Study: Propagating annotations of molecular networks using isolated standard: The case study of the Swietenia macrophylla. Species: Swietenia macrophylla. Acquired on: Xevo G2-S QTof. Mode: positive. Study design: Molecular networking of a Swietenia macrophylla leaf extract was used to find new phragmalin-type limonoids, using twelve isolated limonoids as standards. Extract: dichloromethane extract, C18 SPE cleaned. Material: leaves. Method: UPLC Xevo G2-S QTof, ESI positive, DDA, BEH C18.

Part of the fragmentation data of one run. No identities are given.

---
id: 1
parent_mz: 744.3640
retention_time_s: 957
mass: [566.247, 565.244, 547.233, 488.232, 487.231, 484.203, 483.200, 469.221, 466.192, 465.189, 448.181, 447.178, 437.193, 433.161, 421.195, 420.187, 419.183, 415.150, 405.168, 387.181, 387.157, 369.171, 369.152, 359.162, 341.171, 309.145]
I: [7, 27, 5, 6, 21, 18, 100, 10, 10, 67, 5, 23, 8, 8, 3, 4, 12, 6, 9, 4, 4, 6, 3, 3, 6, 7]

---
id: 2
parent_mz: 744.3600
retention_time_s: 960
mass: [744.359, 649.267, 566.248, 565.242, 565.200, 547.231, 487.228, 483.200, 465.189, 461.158]
I: [10, 5, 18, 100, 5, 6, 3, 11, 7, 7]

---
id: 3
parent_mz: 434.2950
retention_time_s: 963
mass: [417.282, 277.198, 185.115, 172.139, 171.135]
I: [13, 23, 16, 5, 100]

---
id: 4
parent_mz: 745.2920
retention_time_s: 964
mass: [566.211, 565.207, 483.201, 479.166, 465.188, 461.158, 443.149, 441.168, 433.161, 429.133, 425.156, 415.152, 407.146, 402.138, 401.137, 383.145, 383.122, 373.141, 366.139, 365.135, 355.130, 347.124, 337.141, 333.109, 323.122, 306.117, 305.114, 277.119]
I: [27, 100, 18, 12, 15, 50, 19, 12, 30, 21, 35, 18, 17, 12, 51, 14, 15, 18, 15, 82, 16, 37, 66, 48, 13, 12, 73, 27]

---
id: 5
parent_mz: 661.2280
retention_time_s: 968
mass: [401.137, 383.127, 373.146, 359.123, 355.133, 349.140, 345.147, 345.108, 341.114, 337.124, 331.134, 327.137, 314.123, 313.119, 305.115, 303.137, 301.159, 299.141, 295.128, 281.114, 277.124, 263.103, 261.125, 251.104, 235.108, 211.074, 199.073, 183.076]
I: [51, 71, 100, 62, 56, 49, 72, 38, 58, 38, 82, 100, 46, 81, 60, 62, 39, 55, 49, 89, 43, 64, 48, 69, 41, 44, 40, 46]

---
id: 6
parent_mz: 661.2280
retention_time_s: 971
mass: [401.138, 383.125, 373.138, 359.125, 355.130, 345.143, 341.114, 331.130, 327.136, 323.123, 317.116, 315.136, 313.121, 299.142, 299.090, 291.099, 289.121, 287.137, 287.105, 285.121, 281.115, 277.120, 263.104, 253.121, 213.087, 211.073, 161.056, 105.032]
I: [75, 62, 84, 55, 73, 56, 67, 70, 79, 64, 58, 48, 93, 46, 45, 47, 59, 46, 50, 60, 100, 66, 58, 55, 46, 45, 47, 42]

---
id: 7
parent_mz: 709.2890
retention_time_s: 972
mass: [359.126, 355.152, 341.116, 327.135, 315.126, 313.120, 305.116, 299.140, 299.098, 291.098, 287.102, 285.124, 284.112, 277.120, 274.096, 273.090, 263.104, 260.115, 259.109, 257.133, 249.125, 249.092, 246.103, 245.094, 235.109, 233.130, 218.106, 197.092]
I: [13, 30, 25, 16, 10, 30, 22, 11, 13, 12, 28, 15, 11, 32, 11, 12, 55, 10, 100, 12, 18, 15, 12, 28, 16, 22, 13, 12]

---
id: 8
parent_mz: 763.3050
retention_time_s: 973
mass: [763.300, 747.295, 746.292, 745.289, 661.230, 649.266]
I: [94, 9, 43, 100, 10, 8]

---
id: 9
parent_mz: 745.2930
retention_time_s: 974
mass: [745.288, 661.229, 650.269, 649.266, 643.219, 566.210, 565.207, 547.195, 539.191, 529.185, 521.180, 497.179, 479.169, 462.162, 461.158, 447.142, 443.148, 433.162, 429.131, 425.157, 401.136, 365.136, 337.141]
I: [19, 10, 16, 58, 4, 25, 100, 6, 6, 4, 7, 4, 14, 13, 69, 3, 6, 5, 7, 9, 6, 23, 7]

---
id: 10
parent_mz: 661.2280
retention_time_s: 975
mass: [401.138, 373.144, 369.109, 359.123, 355.133, 345.145, 341.124, 341.109, 331.132, 327.135, 313.115, 312.115, 305.113, 299.136, 299.102, 289.122, 287.141, 286.131, 285.123, 281.111, 277.119, 263.103, 251.105, 241.085, 211.072, 183.078, 171.078, 161.059]
I: [46, 91, 45, 52, 77, 80, 64, 41, 77, 92, 78, 53, 68, 47, 52, 57, 49, 52, 78, 100, 60, 47, 43, 42, 60, 57, 45, 41]

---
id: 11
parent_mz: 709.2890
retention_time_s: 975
mass: [359.125, 355.149, 331.135, 319.126, 317.115, 313.117, 305.114, 299.139, 299.103, 291.100, 287.104, 285.125, 281.116, 277.118, 273.089, 264.110, 263.105, 260.113, 259.108, 249.120, 247.112, 245.094, 235.107, 233.129, 231.114, 225.086, 221.091, 197.093]
I: [15, 23, 11, 11, 15, 14, 31, 12, 18, 18, 28, 20, 16, 23, 19, 12, 48, 28, 100, 16, 15, 33, 26, 12, 23, 13, 12, 14]

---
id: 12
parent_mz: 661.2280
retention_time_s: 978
mass: [383.128, 359.131, 355.139, 345.144, 336.108, 331.135, 331.121, 327.136, 317.114, 313.128, 313.117, 305.110, 303.136, 299.091, 295.128, 286.129, 285.134, 281.126, 281.110, 277.123, 275.140, 275.102, 261.120, 259.110, 249.127, 233.093, 211.073, 183.077]
I: [57, 46, 40, 45, 41, 38, 51, 69, 39, 44, 83, 49, 43, 57, 100, 39, 44, 44, 43, 77, 40, 55, 39, 42, 52, 39, 40, 55]

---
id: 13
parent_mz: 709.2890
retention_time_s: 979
mass: [391.146, 359.124, 355.149, 341.116, 327.134, 311.122, 303.099, 296.121, 295.107, 287.108, 285.124, 278.121, 277.120, 263.106, 261.118, 260.110, 259.111, 249.122, 247.108, 246.098, 245.094, 235.111, 233.128, 231.116, 225.090, 221.093, 218.100, 203.080]
I: [18, 17, 20, 16, 22, 15, 17, 17, 19, 18, 20, 16, 41, 54, 17, 38, 100, 29, 16, 17, 26, 25, 17, 29, 15, 18, 20, 17]

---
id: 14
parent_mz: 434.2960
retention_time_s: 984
mass: [417.282, 277.198, 185.114, 172.139, 171.135]
I: [15, 12, 12, 5, 100]

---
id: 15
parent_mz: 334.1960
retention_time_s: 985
mass: [334.199, 171.116, 157.099, 144.092, 144.084, 143.084, 132.088, 131.083, 129.064, 117.070]
I: [4, 5, 6, 4, 6, 59, 10, 100, 9, 5]

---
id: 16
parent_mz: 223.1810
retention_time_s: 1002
mass: [210.081, 208.080, 205.183, 199.128, 191.079, 189.018, 182.077, 181.158, 178.082, 178.072, 169.095, 167.142, 167.086, 166.073, 165.071, 162.033, 156.087, 154.127, 153.904, 153.125, 149.023, 143.084, 141.963, 141.925, 140.010, 125.097, 97.066, 91.055]
I: [61, 20, 39, 25, 35, 21, 23, 35, 19, 38, 40, 22, 35, 19, 43, 19, 20, 21, 23, 100, 19, 21, 19, 19, 21, 68, 21, 22]

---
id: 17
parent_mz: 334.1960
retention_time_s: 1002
mass: [334.195, 330.842, 289.248, 285.075, 278.078, 262.101, 248.151, 234.099, 233.125, 223.143, 222.134, 209.139, 207.116, 200.942, 190.070, 181.103, 171.115, 162.829, 157.103, 157.093, 155.054, 149.093, 143.085, 131.085, 131.079, 129.064, 128.062, 115.049]
I: [8, 7, 6, 8, 8, 8, 10, 8, 7, 12, 6, 9, 8, 6, 9, 8, 8, 6, 21, 13, 6, 8, 100, 79, 48, 27, 10, 13]

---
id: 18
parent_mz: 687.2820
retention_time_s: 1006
mass: [417.173, 385.138, 375.155, 362.145, 361.141, 359.160, 358.151, 357.145, 347.152, 344.133, 343.130, 341.141, 339.134, 329.114, 319.131, 315.132, 309.115, 307.134, 299.145, 297.146, 289.153, 287.141, 279.101, 265.119, 261.121, 237.125, 171.079, 105.031]
I: [9, 7, 8, 7, 44, 9, 28, 100, 8, 17, 32, 10, 10, 11, 7, 15, 8, 7, 8, 10, 7, 8, 7, 16, 11, 9, 7, 10]

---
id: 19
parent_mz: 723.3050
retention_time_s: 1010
mass: [433.160, 401.138, 383.127, 373.141, 365.134, 355.132, 347.125, 345.143, 341.112, 337.140, 333.108, 327.137, 323.124, 315.098, 313.117, 309.147, 306.119, 305.115, 295.131, 291.099, 289.116, 287.104, 278.123, 277.120, 263.104, 259.110, 257.075, 249.125]
I: [8, 24, 15, 15, 14, 12, 12, 8, 6, 39, 24, 6, 10, 8, 7, 9, 18, 100, 9, 7, 6, 14, 13, 46, 11, 6, 7, 12]

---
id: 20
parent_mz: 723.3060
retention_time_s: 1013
mass: [433.161, 401.137, 383.126, 373.141, 365.136, 357.145, 355.129, 347.125, 345.146, 338.141, 337.140, 333.110, 327.136, 323.125, 315.100, 313.121, 309.144, 306.118, 305.115, 295.130, 291.098, 287.104, 278.123, 277.119, 263.104, 259.110, 257.077, 249.124]
I: [5, 16, 8, 10, 13, 4, 7, 7, 4, 5, 36, 21, 6, 5, 5, 5, 5, 16, 100, 7, 5, 8, 9, 47, 9, 7, 8, 11]

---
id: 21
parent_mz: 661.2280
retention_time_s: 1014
mass: [331.128, 316.105, 313.118, 305.114, 303.136, 300.111, 295.130, 289.116, 285.125, 281.113, 277.119, 272.116, 270.098, 263.102, 260.116, 253.120, 249.126, 239.104, 238.096, 235.108, 234.101, 225.122, 223.110, 211.073, 207.115, 201.052, 165.063, 161.056]
I: [28, 18, 39, 25, 20, 21, 24, 20, 23, 24, 37, 17, 19, 22, 19, 100, 25, 48, 21, 34, 17, 19, 32, 39, 22, 47, 18, 49]

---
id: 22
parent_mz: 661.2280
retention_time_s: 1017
mass: [331.131, 317.116, 313.117, 303.135, 300.111, 289.123, 287.101, 285.124, 277.118, 275.105, 271.131, 263.106, 260.118, 254.123, 253.120, 249.123, 247.107, 239.104, 236.113, 235.109, 223.108, 211.073, 207.114, 201.051, 183.078, 169.061, 165.069, 161.058]
I: [26, 17, 18, 19, 14, 14, 17, 23, 42, 14, 20, 26, 13, 23, 100, 30, 17, 38, 14, 35, 37, 27, 25, 36, 22, 20, 24, 29]

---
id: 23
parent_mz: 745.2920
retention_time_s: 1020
mass: [645.254, 401.137, 383.126, 373.140, 359.125, 357.109, 355.131, 345.146, 341.116, 337.140, 333.111, 331.129, 327.134, 323.125, 313.121, 305.114, 303.137, 295.130, 291.099, 289.119, 287.105, 285.125, 278.124, 277.120, 263.105, 259.109, 249.126, 105.032]
I: [22, 55, 40, 53, 43, 24, 41, 49, 31, 53, 22, 36, 21, 36, 36, 93, 22, 29, 25, 36, 27, 24, 21, 100, 41, 24, 22, 33]

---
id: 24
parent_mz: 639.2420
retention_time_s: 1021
mass: [317.116, 314.126, 313.121, 312.116, 299.100, 295.130, 288.112, 285.126, 284.113, 281.110, 277.119, 275.138, 275.103, 273.125, 272.117, 271.106, 269.093, 261.120, 259.108, 253.113, 249.125, 245.093, 239.103, 235.111, 193.101, 183.079, 171.080, 155.083]
I: [37, 46, 100, 45, 58, 41, 56, 69, 38, 54, 67, 39, 47, 50, 43, 51, 44, 41, 63, 36, 67, 44, 41, 68, 42, 49, 55, 49]

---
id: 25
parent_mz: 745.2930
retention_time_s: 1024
mass: [645.252, 549.232, 545.202, 401.138, 391.152, 383.127, 373.143, 359.126, 355.135, 345.144, 341.120, 337.139, 331.133, 327.136, 323.129, 313.125, 309.150, 307.123, 306.120, 305.118, 305.105, 291.100, 289.121, 287.098, 278.120, 277.119, 263.107, 261.114]
I: [81, 38, 20, 35, 21, 35, 60, 31, 33, 40, 21, 32, 43, 29, 34, 29, 20, 20, 32, 47, 28, 22, 36, 20, 23, 100, 28, 21]

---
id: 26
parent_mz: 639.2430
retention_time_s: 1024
mass: [341.118, 331.127, 313.121, 301.119, 299.100, 298.091, 289.123, 287.106, 286.134, 285.123, 284.120, 275.106, 271.109, 263.100, 259.103, 249.123, 247.110, 237.121, 235.108, 213.090, 207.112, 203.075, 189.050, 183.079, 179.082, 169.064, 161.060, 155.083]
I: [62, 54, 100, 56, 87, 58, 54, 62, 61, 100, 52, 60, 60, 76, 60, 78, 89, 56, 97, 63, 77, 64, 53, 64, 54, 57, 57, 63]

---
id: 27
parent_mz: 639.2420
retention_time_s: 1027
mass: [401.126, 391.155, 387.117, 373.145, 359.124, 355.123, 343.129, 341.109, 332.140, 331.131, 327.123, 315.133, 313.137, 313.118, 300.119, 299.104, 295.129, 286.132, 281.115, 277.118, 267.099, 265.122, 263.098, 261.132, 239.098, 227.065, 207.073, 183.079]
I: [28, 28, 28, 44, 48, 28, 30, 33, 29, 31, 38, 29, 31, 55, 29, 44, 53, 39, 100, 43, 34, 29, 34, 29, 38, 39, 38, 56]

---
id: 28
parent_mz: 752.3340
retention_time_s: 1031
mass: [369.163, 351.153, 341.178, 337.143, 323.162, 319.125, 309.146, 295.128, 291.135, 281.155, 278.124, 277.121, 267.133, 264.143, 263.142, 259.099, 250.129, 249.124, 241.084, 235.144, 223.106, 221.131, 213.091, 197.112, 185.092, 179.101, 145.059, 105.033]
I: [29, 14, 18, 14, 18, 26, 83, 79, 78, 35, 30, 100, 37, 13, 81, 18, 16, 71, 35, 38, 18, 14, 39, 36, 37, 21, 13, 17]

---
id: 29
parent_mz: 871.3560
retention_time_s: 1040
mass: [770.312, 769.311, 709.292, 594.239, 593.238, 575.226, 511.198, 493.186]
I: [25, 100, 3, 3, 15, 4, 4, 15]

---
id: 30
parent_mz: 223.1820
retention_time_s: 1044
mass: [205.191, 193.101, 183.117, 182.088, 181.155, 180.087, 179.141, 179.038, 171.113, 171.075, 169.096, 167.080, 165.071, 165.059, 163.138, 155.083, 153.129, 151.108, 147.047, 147.028, 143.903, 141.935, 140.900, 125.095, 123.081, 99.969, 98.958, 97.065]
I: [24, 42, 51, 26, 50, 57, 26, 28, 24, 48, 49, 40, 26, 56, 100, 28, 69, 27, 22, 32, 47, 27, 30, 41, 28, 67, 22, 23]
